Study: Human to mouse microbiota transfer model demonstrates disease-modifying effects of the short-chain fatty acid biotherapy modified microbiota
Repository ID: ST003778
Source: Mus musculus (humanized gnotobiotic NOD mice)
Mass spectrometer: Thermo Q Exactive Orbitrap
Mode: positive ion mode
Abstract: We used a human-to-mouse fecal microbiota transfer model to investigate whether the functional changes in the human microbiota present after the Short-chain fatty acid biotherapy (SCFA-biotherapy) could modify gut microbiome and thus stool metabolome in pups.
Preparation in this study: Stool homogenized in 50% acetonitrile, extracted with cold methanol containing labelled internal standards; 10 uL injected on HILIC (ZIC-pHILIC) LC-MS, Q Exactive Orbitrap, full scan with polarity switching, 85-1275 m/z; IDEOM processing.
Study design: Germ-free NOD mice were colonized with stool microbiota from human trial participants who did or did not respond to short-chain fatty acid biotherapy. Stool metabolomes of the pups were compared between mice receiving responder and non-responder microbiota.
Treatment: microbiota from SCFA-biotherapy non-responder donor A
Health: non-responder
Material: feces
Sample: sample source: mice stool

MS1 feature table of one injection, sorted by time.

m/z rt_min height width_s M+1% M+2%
186.113 5.33 1.3e6 20 - -
265.098 5.33 1.2e6 42 - -
422.145 5.33 1.2e6 68 - -
354.119 5.33 1.1e6 11 - -
302.160 5.33 1.1e6 68 - -
318.134 5.33 1.1e6 64 - -
300.290 5.33 1.0e6 9 - -
288.290 5.33 1.0e6 9 - -
288.193 5.33 1.0e6 17 - -
239.140 5.35 4.2e6 31 - -
240.069 5.35 2.9e6 13 - -
294.133 5.35 2.8e6 92 - -
435.225 5.35 2.2e6 28 - -
628.189 5.35 1.3e6 6 - -
499.329 5.35 1.0e6 9 - -
277.119 5.36 1.4e6 20 - -
332.113 5.36 1.4e6 83 - -
288.091 5.36 1.1e6 23 - -
295.166 5.38 3.1e6 45 - -
281.150 5.38 3.0e6 18 - -
408.166 5.38 2.0e6 26 - -
144.102 5.38 1.7e6 15 - -
329.115 5.38 1.4e6 25 - -
347.126 5.38 9.9e5 15 - -
281.114 5.39 1.1e6 20 - -
195.123 5.41 3.9e6 24 - -
229.155 5.41 2.8e6 70 - -
210.077 5.41 2.4e6 84 - -
381.140 5.41 1.6e6 25 - -
285.146 5.41 1.5e6 57 - -
276.181 5.41 1.3e6 30 - -
336.108 5.41 1.2e6 55 - -
266.139 5.42 1.8e6 18 - -
302.103 5.42 1.3e6 65 - -
344.133 5.42 1.3e6 63 - -
324.159 5.44 2.1e6 31 - -
410.182 5.44 1.3e6 65 - -
257.114 5.44 1.0e6 5 - -
491.374 5.44 9.9e5 15 - -
249.126 5.45 1.1e6 45 - -
188.129 5.47 3.0e6 45 - -
365.172 5.47 1.8e6 46 - -
365.143 5.47 1.3e6 45 - -
254.139 5.47 1.3e6 67 - -
303.135 5.47 1.2e6 43 - -
411.178 5.47 1.0e6 13 - -
254.184 5.48 1.3e6 50 - -
235.170 5.50 4.8e6 46 - -
193.123 5.50 3.7e6 50 - -
254.114 5.50 1.6e6 52 - -
304.188 5.50 1.1e6 25 - -
443.381 5.50 1.1e6 90 - -
431.184 5.50 1.1e6 16 - -
280.117 5.51 2.8e6 92 - -
223.170 5.51 2.6e6 44 - -
217.155 5.51 2.0e6 36 - -
273.182 5.51 1.0e6 21 - -
379.152 5.53 1.6e6 29 - -
421.208 5.53 1.5e6 38 - -
265.155 5.53 1.0e6 9 - -
424.161 5.54 1.3e6 17 - -
301.177 5.54 1.2e6 39 - -
254.151 5.54 1.1e6 57 - -
213.076 5.54 9.8e5 72 - -
298.165 5.56 1.0e6 54 - -
518.263 5.57 1.2e6 6 - -
227.092 5.57 1.0e6 17 - -
369.177 5.59 1.3e6 13 - -
325.092 5.61 3.1e6 49 - -
397.113 5.61 2.8e6 70 - -
216.124 5.61 2.7e6 70 - -
133.101 5.61 1.2e6 34 - -
471.349 5.61 1.0e6 16 - -
246.170 5.62 3.1e6 43 - -
265.118 5.62 2.6e6 55 - -
273.182 5.62 1.0e6 26 - -
271.191 5.64 2.9e6 29 - -
116.071 5.64 2.4e6 64 - -
229.118 5.64 1.3e6 76 - -
310.165 5.64 1.2e6 48 - -
410.145 5.64 1.2e6 76 - -
396.166 5.65 2.0e6 57 - -
358.149 5.65 1.3e6 62 - -
436.161 5.65 1.3e6 50 - -
258.134 5.67 3.8e6 60 - -
256.118 5.67 3.8e6 91 - -
292.118 5.67 3.4e6 63 - -
264.087 5.67 1.6e6 18 - -
473.364 5.67 1.6e6 64 - -
329.172 5.67 1.5e6 53 - -
396.129 5.67 1.3e6 45 - -
258.098 5.67 1.3e6 58 - -
359.182 5.67 1.3e6 60 - -
305.113 5.67 1.2e6 9 - -
452.193 5.67 1.0e6 15 - -
467.252 5.67 1.0e6 23 - -
325.139 5.67 1.0e6 5 - -
231.134 5.67 1.0e6 58 - -
353.142 5.67 1.0e6 15 - -
234.134 5.67 9.8e5 65 - -
203.139 5.68 5.1e6 62 - -
439.358 5.68 2.6e6 69 - -
263.103 5.68 2.3e6 38 - -
309.144 5.68 2.1e6 40 - -
337.141 5.68 1.8e6 45 - -
468.187 5.68 1.5e6 19 - -
212.137 5.68 1.2e6 35 - -
424.366 5.68 1.1e6 51 - -
262.165 5.70 2.7e6 46 - -
392.134 5.70 1.4e6 48 - -
138.092 5.70 1.3e6 61 - -
291.134 5.70 1.0e6 17 - -
313.140 5.70 1.0e6 20 - -
393.167 5.70 1.0e6 26 - -
284.126 5.71 1.4e6 51 - -
183.066 5.71 1.3e6 93 - -
128.071 5.71 1.0e6 17 - -
278.102 5.73 2.1e6 74 - -
384.165 5.73 1.4e6 51 - -
343.159 5.73 1.3e6 27 - -
435.181 5.73 1.2e6 37 - -
374.144 5.73 1.1e6 76 - -
404.172 5.73 1.1e6 14 - -
288.095 5.73 1.0e6 16 - -
242.139 5.73 1.0e6 57 - -
225.124 5.74 3.7e6 71 - -
238.108 5.74 2.7e6 92 - -
202.108 5.74 1.8e6 84 - -
345.118 5.74 1.6e6 45 - -
111.044 5.74 1.5e6 76 - -
440.361 5.74 1.2e6 42 - -
473.215 5.74 1.1e6 19 - -
433.167 5.74 1.1e6 19 - -
404.134 5.74 1.0e6 43 - -
282.133 5.76 3.0e6 76 - -
412.161 5.76 1.2e6 35 - -
271.112 5.77 1.6e6 18 - -
211.061 5.77 1.1e6 57 - -
293.113 5.77 1.0e6 30 - -
447.178 5.77 9.8e5 50 - -
226.108 5.79 3.5e6 95 - -
314.123 5.79 2.6e6 55 - -
201.076 5.79 2.2e6 58 - -
327.108 5.79 1.9e6 74 - -
459.383 5.79 1.7e6 26 - -
204.124 5.79 1.6e6 72 - -
314.160 5.79 1.5e6 68 - -
180.102 5.79 1.1e6 35 - -
281.114 5.79 1.1e6 31 - -
615.405 5.79 1.1e6 10 - -
310.128 5.80 4.3e6 90 - -
315.156 5.80 1.4e6 29 - -
322.127 5.82 3.4e6 68 - -
354.155 5.82 2.7e6 59 - -
198.113 5.82 1.8e6 70 - -
199.061 5.82 1.7e6 42 - -
306.098 5.82 1.3e6 56 - -
220.118 5.82 1.3e6 89 - -
362.144 5.82 1.1e6 44 - -
227.092 5.82 1.1e6 19 - -
248.103 5.82 1.1e6 66 - -
209.154 5.82 1.0e6 25 - -
309.086 5.83 5.2e6 31 - -
252.123 5.83 2.5e6 70 - -
254.075 5.83 1.8e6 37 - -
318.155 5.83 1.2e6 42 - -
267.134 5.85 3.1e6 63 - -
218.093 5.85 1.7e6 54 - -
342.119 5.85 1.2e6 24 - -
310.165 5.85 1.1e6 20 - -
240.087 5.86 1.9e6 66 - -
282.097 5.86 1.8e6 79 - -
190.108 5.88 2.2e6 88 - -
241.118 5.88 1.9e6 34 - -
338.161 5.88 1.7e6 45 - -
310.091 5.88 1.6e6 33 - -
301.071 5.88 1.6e6 32 - -
418.206 5.88 1.5e6 61 - -
372.165 5.88 1.4e6 31 - -
251.103 5.88 1.4e6 48 - -
346.149 5.88 1.1e6 15 - -
392.134 5.88 1.0e6 28 - -
649.950 5.88 1.0e6 72 - -
352.138 5.89 4.9e6 74 - -
224.103 5.89 4.3e6 71 - -
266.102 5.89 3.4e6 74 - -
286.141 5.89 1.7e6 47 - -
231.087 5.89 1.2e6 68 - -
297.097 5.89 1.1e6 54 - -
367.101 5.89 1.0e6 51 - -
232.108 5.89 1.0e6 50 - -
233.150 5.91 2.4e6 55 - -
121.065 5.91 2.2e6 75 - -
232.118 5.91 1.9e6 70 - -
184.097 5.91 1.9e6 44 - -
151.097 5.91 1.8e6 62 - -
226.119 5.91 1.8e6 73 - -
166.087 5.91 1.6e6 35 - -
253.119 5.91 1.4e6 83 - -
356.171 5.91 1.4e6 48 - -
